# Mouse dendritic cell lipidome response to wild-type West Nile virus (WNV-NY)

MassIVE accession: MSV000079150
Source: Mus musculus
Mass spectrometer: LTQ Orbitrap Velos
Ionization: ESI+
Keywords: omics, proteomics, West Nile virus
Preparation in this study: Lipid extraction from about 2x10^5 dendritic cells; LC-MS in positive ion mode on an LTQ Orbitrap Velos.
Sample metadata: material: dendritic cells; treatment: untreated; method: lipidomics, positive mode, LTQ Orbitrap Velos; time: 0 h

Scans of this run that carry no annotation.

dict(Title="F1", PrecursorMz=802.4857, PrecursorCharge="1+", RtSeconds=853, mzs=[191.136, 219.121, 220.213, 283.198, 376.287, 479.150, 481.333, 504.326, 505.427, 523.155, 546.364, 561.342, 645.403, 653.275, 662.498, 709.538, 745.307, 758.963, 767.590, 782.574, 784.411, 785.551], intensities=[194, 971, 940, 164, 207, 202, 215, 389, 517, 260, 193, 242, 205, 173, 198, 190, 179, 209, 621, 384, 832, 999])

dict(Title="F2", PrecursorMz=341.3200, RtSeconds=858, mzs=[95.086, 97.102, 109.102, 111.118, 121.103, 123.118, 149.134, 179.146, 233.155, 245.228, 253.256, 263.241, 279.234, 279.272, 281.249, 296.261, 296.298, 299.261, 306.284, 307.264, 324.293, 341.316], intensities=[53, 84, 58, 58, 45, 57, 39, 36, 42, 67, 67, 68, 139, 39, 129, 104, 305, 361, 43, 40, 999, 113])

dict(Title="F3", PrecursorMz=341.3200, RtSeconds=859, mzs=[281.201, 296.193, 297.163, 299.174, 323.269, 324.247, 325.187], intensities=[302, 999, 28, 135, 54, 321, 29])

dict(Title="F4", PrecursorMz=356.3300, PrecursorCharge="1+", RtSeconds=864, mzs=[187.120, 205.164, 216.171, 237.252, 238.202, 241.111, 267.294, 268.043, 269.016, 282.297, 283.205, 284.221, 292.255, 296.312, 311.214, 318.240, 319.159, 320.194, 326.093, 328.292, 338.299, 339.242], intensities=[49, 54, 53, 106, 325, 44, 47, 139, 92, 45, 44, 114, 121, 200, 164, 999, 83, 183, 54, 86, 670, 360])

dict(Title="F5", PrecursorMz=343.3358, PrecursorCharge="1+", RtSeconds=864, mzs=[95.086, 97.103, 98.106, 109.102, 110.106, 123.119, 124.123, 233.156, 240.151, 254.258, 277.091, 280.262, 282.253], intensities=[678, 658, 328, 999, 469, 535, 589, 516, 295, 320, 267, 528, 432])

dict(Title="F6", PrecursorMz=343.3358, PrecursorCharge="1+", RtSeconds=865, mzs=[233.243, 243.239, 280.288, 282.305, 283.315, 298.331, 325.304, 326.285], intensities=[29, 23, 999, 24, 30, 69, 103, 760])

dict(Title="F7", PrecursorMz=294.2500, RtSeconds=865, mzs=[95.087, 107.087, 109.102, 119.087, 121.102, 125.097, 133.103, 135.118, 137.097, 147.118, 149.134, 151.113, 161.134, 170.119, 175.150, 179.145, 231.213, 241.198, 249.224, 259.208, 276.235, 277.219], intensities=[64, 102, 67, 110, 67, 86, 85, 80, 76, 72, 71, 167, 98, 193, 70, 75, 171, 105, 155, 251, 120, 999])

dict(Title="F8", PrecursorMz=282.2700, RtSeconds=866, mzs=[95.087, 97.102, 109.103, 110.106, 128.850, 137.133, 148.054, 181.189, 207.230, 223.236, 245.228, 247.235, 264.248, 265.246, 282.272], intensities=[28, 17, 19, 22, 13, 17, 11, 16, 12, 24, 17, 108, 17, 210, 999])

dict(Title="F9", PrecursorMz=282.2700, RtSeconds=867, mzs=[165.154, 180.119, 245.208, 246.217, 247.202, 264.213, 265.206, 266.095], intensities=[20, 22, 33, 68, 416, 190, 999, 21])

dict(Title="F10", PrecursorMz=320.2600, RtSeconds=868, mzs=[319.169, 319.186, 319.204, 319.278, 319.358, 320.259, 320.281], intensities=[6, 7, 6, 999, 6, 482, 379])

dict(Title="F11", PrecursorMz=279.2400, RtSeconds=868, mzs=[81.116, 95.060, 109.096, 123.069, 127.091, 135.073, 137.118, 141.119, 151.104, 153.104, 161.159, 163.124, 165.122, 181.137, 195.148, 209.170, 223.190, 233.223, 243.195, 244.188, 261.223, 262.220], intensities=[47, 52, 52, 69, 129, 130, 70, 50, 60, 57, 48, 103, 88, 50, 69, 97, 63, 77, 308, 67, 999, 212])

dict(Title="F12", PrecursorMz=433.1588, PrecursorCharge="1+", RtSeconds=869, mzs=[91.055, 98.985, 133.103, 147.118, 151.017, 159.082, 161.134, 163.017, 181.028, 189.166, 215.086, 215.145, 223.054, 226.989, 241.065, 245.000, 279.117, 297.129, 321.032, 353.191, 377.096, 433.159], intensities=[6, 18, 8, 91, 8, 8, 12, 13, 6, 14, 5, 19, 28, 12, 5, 179, 27, 6, 65, 12, 116, 999])

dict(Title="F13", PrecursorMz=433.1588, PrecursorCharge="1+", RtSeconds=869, mzs=[158.997, 215.099, 222.989, 226.950, 244.960, 279.051, 320.984, 335.210, 377.091, 414.311, 415.276, 416.332, 433.163], intensities=[21, 100, 79, 39, 128, 267, 320, 78, 999, 23, 44, 54, 205])

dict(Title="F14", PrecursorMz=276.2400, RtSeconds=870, mzs=[119.087, 121.103, 133.103, 135.118, 147.118, 149.134, 159.119, 161.098, 161.134, 163.150, 171.119, 173.134, 175.114, 175.150, 185.134, 189.129, 215.182, 217.197, 231.213, 241.198, 258.224, 259.208], intensities=[70, 53, 64, 66, 75, 68, 41, 39, 113, 42, 67, 35, 53, 423, 42, 42, 51, 319, 170, 381, 59, 999])

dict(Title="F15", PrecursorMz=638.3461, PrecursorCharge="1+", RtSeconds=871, mzs=[268.039, 286.051, 337.027, 393.091, 394.094, 447.174, 525.186, 526.189, 581.250, 582.252], intensities=[115, 66, 47, 85, 74, 51, 82, 255, 135, 999])

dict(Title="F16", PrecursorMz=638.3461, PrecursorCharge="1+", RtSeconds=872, mzs=[432.148, 447.169, 581.286, 582.281, 583.257, 620.552, 621.356], intensities=[60, 92, 135, 999, 45, 35, 147])

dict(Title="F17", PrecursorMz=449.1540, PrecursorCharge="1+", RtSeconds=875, mzs=[99.027, 120.983, 147.118, 154.124, 171.151, 179.050, 260.995, 337.027, 393.091, 414.341, 415.325, 432.352, 449.155], intensities=[54, 49, 91, 54, 83, 57, 675, 459, 999, 116, 132, 106, 865])

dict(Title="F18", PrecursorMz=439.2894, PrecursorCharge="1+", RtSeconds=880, mzs=[231.142, 233.131, 333.278, 349.299, 351.240, 352.243, 367.288, 375.315, 393.280, 403.326, 411.314, 421.314, 422.276], intensities=[58, 36, 25, 35, 39, 21, 83, 31, 110, 46, 81, 999, 68])

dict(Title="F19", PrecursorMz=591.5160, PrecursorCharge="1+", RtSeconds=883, mzs=[261.200, 278.342, 279.198, 296.245, 307.300, 309.279, 397.240, 449.225, 461.336, 478.921, 519.396, 528.411, 531.350, 546.347, 556.232, 559.308, 560.534, 573.553, 574.419, 575.356, 582.549, 583.747], intensities=[52, 73, 202, 999, 68, 80, 54, 78, 58, 71, 77, 68, 73, 60, 73, 80, 107, 604, 323, 84, 201, 75])

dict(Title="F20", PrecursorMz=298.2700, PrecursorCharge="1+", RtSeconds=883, mzs=[93.035, 98.977, 105.135, 121.102, 122.106, 123.109, 123.118, 141.128, 142.132, 143.135, 153.996, 166.193, 217.247, 235.239, 263.230, 281.241, 281.778, 298.268], intensities=[47, 122, 45, 111, 128, 45, 61, 100, 179, 113, 50, 46, 41, 60, 162, 593, 50, 999])

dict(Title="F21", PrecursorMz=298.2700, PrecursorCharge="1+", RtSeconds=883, mzs=[142.099, 200.186, 245.228, 263.189, 280.249, 281.245], intensities=[21, 29, 31, 108, 240, 999])

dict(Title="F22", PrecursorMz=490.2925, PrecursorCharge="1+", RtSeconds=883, mzs=[100.034, 116.969, 126.146, 143.972, 164.194, 195.038, 197.845, 276.198, 309.668, 329.119, 351.728, 434.154, 461.733, 471.380, 476.165, 477.170], intensities=[24, 550, 25, 22, 24, 999, 22, 33, 23, 51, 25, 29, 23, 22, 163, 41])

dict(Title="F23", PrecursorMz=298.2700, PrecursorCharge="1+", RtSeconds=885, mzs=[200.151, 245.237, 263.191, 280.230, 281.193], intensities=[23, 37, 117, 249, 999])

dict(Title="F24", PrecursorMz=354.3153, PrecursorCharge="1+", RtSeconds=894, mzs=[103.090, 158.053, 175.186, 179.066, 207.061, 216.171, 243.154, 263.115, 267.053, 280.062, 280.978, 282.331, 283.081, 294.276, 296.235, 307.259, 308.323, 318.202, 319.164, 334.289, 336.380, 337.274], intensities=[576, 44, 247, 56, 98, 457, 48, 69, 218, 86, 126, 191, 64, 143, 110, 117, 93, 999, 79, 49, 925, 685])

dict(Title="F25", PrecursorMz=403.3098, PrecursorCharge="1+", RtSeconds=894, mzs=[174.036, 287.160, 295.325, 315.273, 316.335, 326.062, 329.121, 331.266, 333.237, 341.303, 343.301, 347.086, 349.272, 357.297, 358.302, 359.319, 361.179, 367.315, 368.325, 371.246, 385.230, 386.294], intensities=[35, 43, 35, 45, 38, 44, 94, 93, 68, 46, 124, 993, 65, 292, 83, 34, 316, 143, 65, 103, 999, 170])

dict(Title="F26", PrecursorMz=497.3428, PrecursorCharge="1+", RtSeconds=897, mzs=[127.016, 325.136, 326.139, 395.215, 427.242, 439.287, 465.259, 467.235, 481.048], intensities=[37, 133, 23, 386, 999, 143, 117, 25, 45])

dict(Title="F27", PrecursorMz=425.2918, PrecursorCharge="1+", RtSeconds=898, mzs=[233.131, 322.385, 335.344, 337.290, 341.314, 353.327, 365.253, 369.169, 379.271, 380.348, 389.319, 390.377, 393.353, 397.333, 407.327, 408.323, 409.132], intensities=[54, 44, 168, 55, 47, 157, 74, 46, 271, 163, 106, 72, 118, 72, 942, 999, 61])

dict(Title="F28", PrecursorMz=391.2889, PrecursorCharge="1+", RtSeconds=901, mzs=[71.079, 113.024, 148.949, 166.982, 205.119, 219.113, 261.134, 279.110, 331.204, 332.319, 335.113, 345.217, 355.299, 357.118, 358.147, 359.122, 360.143, 363.291, 373.227, 374.306], intensities=[95, 188, 422, 120, 21, 24, 102, 534, 35, 24, 75, 66, 37, 97, 91, 999, 56, 26, 309, 122])

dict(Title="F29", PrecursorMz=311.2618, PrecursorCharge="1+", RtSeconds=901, mzs=[203.212, 221.219, 239.238, 257.192, 293.266], intensities=[54, 137, 999, 101, 179])

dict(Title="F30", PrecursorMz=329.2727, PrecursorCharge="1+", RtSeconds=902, mzs=[98.985, 121.103, 174.994, 176.991, 185.117, 195.038, 203.129, 239.165, 257.178, 268.267, 312.235], intensities=[999, 25, 175, 55, 28, 74, 57, 26, 40, 63, 94])

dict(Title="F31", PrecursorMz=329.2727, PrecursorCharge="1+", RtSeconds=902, mzs=[175.009, 177.035, 241.206, 250.926, 252.945, 253.933, 257.181, 271.182, 283.193, 284.317, 287.235, 297.174, 301.150, 311.173, 312.185], intensities=[70, 36, 24, 189, 366, 31, 121, 20, 24, 36, 28, 31, 39, 999, 84])

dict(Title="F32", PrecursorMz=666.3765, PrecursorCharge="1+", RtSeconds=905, mzs=[215.145, 223.054, 271.208, 279.118, 335.180, 433.159, 453.128, 509.190, 565.254, 621.316], intensities=[21, 38, 72, 88, 107, 48, 64, 398, 157, 999])

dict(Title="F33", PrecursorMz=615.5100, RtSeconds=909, mzs=[318.233, 319.362, 320.335, 325.406, 345.260, 358.222, 389.368, 416.214, 503.388, 541.170, 552.253, 557.485, 558.843, 578.024, 579.352, 580.359, 583.259, 586.418, 597.462, 598.603, 599.526, 606.741], intensities=[999, 735, 547, 328, 70, 70, 68, 78, 71, 121, 83, 98, 172, 71, 108, 90, 160, 84, 368, 549, 173, 117])

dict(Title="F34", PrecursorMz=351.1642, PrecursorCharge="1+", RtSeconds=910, mzs=[133.030, 193.067, 201.049, 221.098, 231.083, 233.062, 233.098, 249.094, 259.079, 277.089, 295.092], intensities=[77, 634, 87, 62, 43, 135, 32, 80, 153, 999, 439])

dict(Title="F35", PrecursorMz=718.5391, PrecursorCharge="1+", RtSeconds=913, mzs=[97.066, 99.081, 101.061, 111.082, 115.077, 117.092, 129.091, 155.108, 157.124, 173.118, 175.134, 233.177, 320.258, 421.198, 654.489], intensities=[189, 79, 23, 47, 999, 575, 31, 70, 53, 49, 204, 47, 34, 28, 24])

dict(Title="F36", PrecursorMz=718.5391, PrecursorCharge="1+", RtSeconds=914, mzs=[159.093, 173.107, 175.070, 213.213, 231.080, 233.238, 271.204, 289.133, 291.186, 329.327, 347.255, 349.335, 405.290, 407.275, 463.409, 465.373, 521.362, 523.361, 637.582, 654.571, 686.610, 701.500], intensities=[93, 172, 303, 109, 550, 333, 285, 543, 352, 158, 999, 248, 770, 264, 307, 110, 216, 185, 411, 482, 176, 221])

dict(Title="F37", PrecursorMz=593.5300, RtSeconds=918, mzs=[296.255, 309.256, 310.344, 327.260, 377.155, 393.998, 420.933, 451.161, 499.047, 517.411, 519.306, 533.406, 535.267, 538.197, 547.399, 557.367, 562.404, 568.633, 575.436, 576.297, 584.147, 584.954], intensities=[128, 492, 70, 66, 41, 43, 38, 43, 37, 60, 62, 65, 44, 65, 60, 50, 71, 62, 999, 335, 55, 43])

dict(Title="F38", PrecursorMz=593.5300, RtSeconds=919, mzs=[227.210, 296.189, 309.375, 450.443, 504.116, 510.518, 519.212, 529.555, 533.273, 535.358, 537.450, 538.188, 548.396, 556.043, 557.429, 558.673, 561.363, 566.316, 575.531, 576.333, 577.237, 582.722], intensities=[55, 113, 452, 64, 48, 58, 65, 55, 48, 101, 51, 125, 74, 53, 54, 95, 83, 50, 999, 264, 95, 95])

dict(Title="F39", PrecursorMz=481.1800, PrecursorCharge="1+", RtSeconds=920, mzs=[113.001, 165.033, 181.028, 195.044, 283.113, 313.123, 369.054, 369.187, 425.117, 481.180], intensities=[20, 84, 31, 487, 34, 99, 105, 97, 999, 378])

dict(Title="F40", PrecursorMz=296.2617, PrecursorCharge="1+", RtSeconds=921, mzs=[93.071, 95.087, 97.102, 107.087, 109.102, 121.102, 123.118, 135.082, 135.118, 137.134, 141.129, 149.134, 153.093, 153.129, 163.150, 170.119, 233.229, 243.213, 251.240, 261.224, 279.235, 296.261], intensities=[57, 185, 44, 94, 168, 149, 122, 45, 201, 74, 135, 65, 51, 390, 41, 103, 154, 131, 143, 329, 999, 215])

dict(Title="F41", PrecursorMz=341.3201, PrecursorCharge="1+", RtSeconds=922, mzs=[95.086, 115.050, 123.118, 142.125, 148.921, 149.134, 195.176, 198.918, 223.171, 229.053, 233.156, 243.214, 251.167, 269.177, 279.234, 279.273, 285.116, 296.265, 296.297, 307.272, 324.293, 341.322], intensities=[72, 50, 95, 111, 46, 67, 159, 50, 142, 75, 68, 69, 699, 999, 459, 60, 55, 52, 227, 59, 304, 74])

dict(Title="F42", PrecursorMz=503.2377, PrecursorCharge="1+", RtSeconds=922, mzs=[135.118, 149.038, 165.033, 217.101, 241.065, 297.129, 315.139, 353.191, 371.202, 391.111, 447.174, 503.237], intensities=[12, 12, 21, 405, 10, 21, 24, 129, 26, 11, 402, 999])

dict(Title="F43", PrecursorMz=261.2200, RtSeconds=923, mzs=[121.145, 131.100, 133.139, 135.072, 145.042, 147.094, 149.065, 153.093, 159.173, 161.092, 163.106, 173.091, 175.137, 177.191, 187.224, 189.117, 201.142, 205.161, 215.095, 219.211, 233.192, 243.184], intensities=[43, 33, 25, 106, 38, 61, 163, 116, 36, 62, 249, 79, 47, 92, 65, 36, 32, 35, 38, 37, 85, 999])

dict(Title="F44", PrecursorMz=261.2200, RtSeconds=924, mzs=[121.152, 133.028, 135.033, 145.045, 147.104, 149.084, 151.145, 153.086, 159.179, 161.084, 163.091, 173.088, 175.084, 177.095, 187.127, 191.134, 201.123, 205.245, 215.175, 219.109, 233.222, 243.135], intensities=[41, 29, 125, 37, 77, 157, 29, 106, 48, 64, 260, 70, 42, 106, 74, 30, 32, 29, 29, 29, 117, 999])

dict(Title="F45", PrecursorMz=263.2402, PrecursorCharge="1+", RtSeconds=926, mzs=[81.098, 95.086, 109.104, 113.088, 121.099, 123.123, 127.107, 135.112, 137.149, 141.178, 147.121, 149.150, 151.168, 161.165, 163.173, 175.160, 179.134, 189.167, 217.191, 245.226, 246.107], intensities=[44, 62, 86, 20, 56, 70, 21, 66, 50, 26, 37, 104, 57, 45, 102, 66, 35, 46, 25, 999, 28])

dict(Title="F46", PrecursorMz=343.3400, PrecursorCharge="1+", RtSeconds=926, mzs=[150.021, 195.140, 261.752, 263.240, 280.879, 284.747, 313.013, 325.218, 341.222], intensities=[436, 999, 428, 531, 451, 529, 612, 668, 523])

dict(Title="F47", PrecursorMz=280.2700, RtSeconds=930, mzs=[95.087, 97.102, 109.102, 114.093, 121.103, 123.118, 128.108, 133.103, 135.118, 137.134, 142.124, 147.118, 149.134, 151.150, 161.134, 163.150, 165.166, 179.181, 221.229, 245.229, 263.240, 280.267], intensities=[80, 40, 82, 44, 39, 57, 40, 41, 42, 42, 39, 34, 48, 38, 38, 36, 51, 47, 33, 340, 509, 999])

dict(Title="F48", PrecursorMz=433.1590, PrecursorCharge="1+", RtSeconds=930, mzs=[91.055, 98.985, 133.103, 147.118, 151.017, 159.023, 159.082, 161.134, 163.017, 189.166, 215.146, 223.054, 226.989, 245.000, 279.117, 321.032, 377.096, 433.159], intensities=[7, 18, 6, 87, 7, 6, 6, 11, 11, 19, 20, 30, 12, 177, 30, 73, 117, 999])

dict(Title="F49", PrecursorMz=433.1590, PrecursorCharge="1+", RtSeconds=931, mzs=[159.108, 215.096, 223.018, 226.983, 245.032, 271.311, 279.061, 321.010, 335.115, 377.078, 415.362, 416.244], intensities=[24, 119, 95, 28, 142, 25, 335, 393, 86, 999, 72, 82])

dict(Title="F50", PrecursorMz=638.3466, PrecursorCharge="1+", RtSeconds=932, mzs=[268.039, 337.026, 393.090, 394.094, 525.184, 526.188, 581.247, 582.252], intensities=[28, 30, 83, 59, 78, 264, 143, 999])

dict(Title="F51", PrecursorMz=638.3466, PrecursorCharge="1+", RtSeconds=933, mzs=[526.297, 581.283, 582.280, 583.297, 621.404], intensities=[37, 126, 999, 47, 130])

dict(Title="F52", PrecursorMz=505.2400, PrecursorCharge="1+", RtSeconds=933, mzs=[135.118, 149.038, 165.033, 166.036, 181.028, 217.101, 218.104, 219.106, 297.127, 298.131, 299.134, 313.123, 316.143, 317.145, 353.190, 354.194, 355.197, 369.186, 447.173, 448.177, 449.180, 505.244], intensities=[67, 126, 186, 61, 73, 999, 846, 284, 55, 88, 53, 67, 67, 52, 50, 130, 149, 107, 59, 346, 475, 424])

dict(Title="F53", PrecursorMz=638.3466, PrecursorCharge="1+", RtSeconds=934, mzs=[526.264, 581.355, 582.315, 583.373, 620.361, 621.364], intensities=[43, 156, 999, 44, 39, 126])

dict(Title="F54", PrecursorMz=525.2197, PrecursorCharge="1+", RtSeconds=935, mzs=[297.237, 393.264, 394.282, 449.416, 453.419, 455.154, 456.309, 466.816, 467.475, 469.126, 470.193, 479.771, 489.507, 493.234, 506.462, 507.395, 508.429, 515.708, 516.339, 516.964], intensities=[21, 244, 64, 43, 46, 57, 21, 21, 31, 999, 64, 21, 27, 24, 45, 133, 31, 24, 70, 24])

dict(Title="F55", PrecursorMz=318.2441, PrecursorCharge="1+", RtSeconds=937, mzs=[108.939, 190.034, 194.212, 208.060, 220.176, 222.212, 234.091, 258.245, 273.209, 273.992, 276.242, 283.279, 286.099, 289.178, 290.215, 300.288, 301.270, 302.288, 303.150], intensities=[29, 32, 252, 99, 49, 34, 94, 62, 26, 129, 97, 179, 260, 27, 110, 348, 999, 334, 76])

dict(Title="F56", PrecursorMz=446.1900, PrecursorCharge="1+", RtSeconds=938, mzs=[117.011, 147.022, 147.119, 159.082, 165.033, 177.092, 210.994, 213.166, 215.145, 223.054, 229.005, 241.065, 243.176, 271.208, 279.117, 297.128, 305.037, 335.181, 353.192, 361.100, 417.163], intensities=[50, 66, 24, 59, 97, 26, 22, 34, 185, 70, 49, 63, 27, 207, 295, 45, 174, 230, 26, 386, 999])

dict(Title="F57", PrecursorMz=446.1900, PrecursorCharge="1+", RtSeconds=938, mzs=[241.182, 271.163, 297.119, 335.162, 353.189, 361.078, 390.120, 417.193, 417.858, 429.290], intensities=[138, 21, 23, 132, 69, 139, 28, 999, 39, 23])

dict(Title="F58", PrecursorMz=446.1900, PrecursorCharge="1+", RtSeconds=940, mzs=[241.158, 271.175, 297.161, 335.156, 353.164, 361.060, 390.080, 417.145, 429.217], intensities=[131, 20, 23, 111, 71, 141, 35, 999, 21])

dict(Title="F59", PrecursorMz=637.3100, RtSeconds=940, mzs=[393.090, 525.185, 581.249, 637.312], intensities=[66, 192, 999, 340])

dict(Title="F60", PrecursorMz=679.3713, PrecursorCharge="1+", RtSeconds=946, mzs=[266.181, 296.097, 335.279, 336.304, 350.405, 352.366, 362.060, 382.376, 412.277, 427.681, 436.383, 508.540, 536.498, 592.519, 616.402, 620.240, 621.063, 621.825, 644.629, 661.421, 662.486, 664.481], intensities=[303, 149, 168, 307, 213, 267, 210, 314, 214, 205, 151, 171, 299, 201, 258, 160, 268, 422, 272, 999, 678, 184])

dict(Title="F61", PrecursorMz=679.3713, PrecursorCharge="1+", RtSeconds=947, mzs=[266.203, 333.231, 350.283, 352.313, 353.145, 366.274, 382.319, 505.385, 507.529, 509.296, 535.349, 561.552, 578.599, 603.737, 621.475, 644.551, 647.450, 651.264, 661.355, 662.412, 668.605, 670.517], intensities=[170, 131, 200, 171, 157, 337, 298, 123, 149, 182, 179, 145, 120, 554, 295, 249, 232, 217, 999, 892, 188, 167])

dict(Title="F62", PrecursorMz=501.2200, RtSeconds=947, mzs=[117.011, 313.064, 321.032, 377.096, 433.159, 445.159, 501.224], intensities=[13, 33, 18, 105, 42, 647, 999])

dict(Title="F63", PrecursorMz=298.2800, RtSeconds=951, mzs=[211.209, 245.261, 263.238, 280.270, 281.224], intensities=[21, 47, 244, 130, 999])
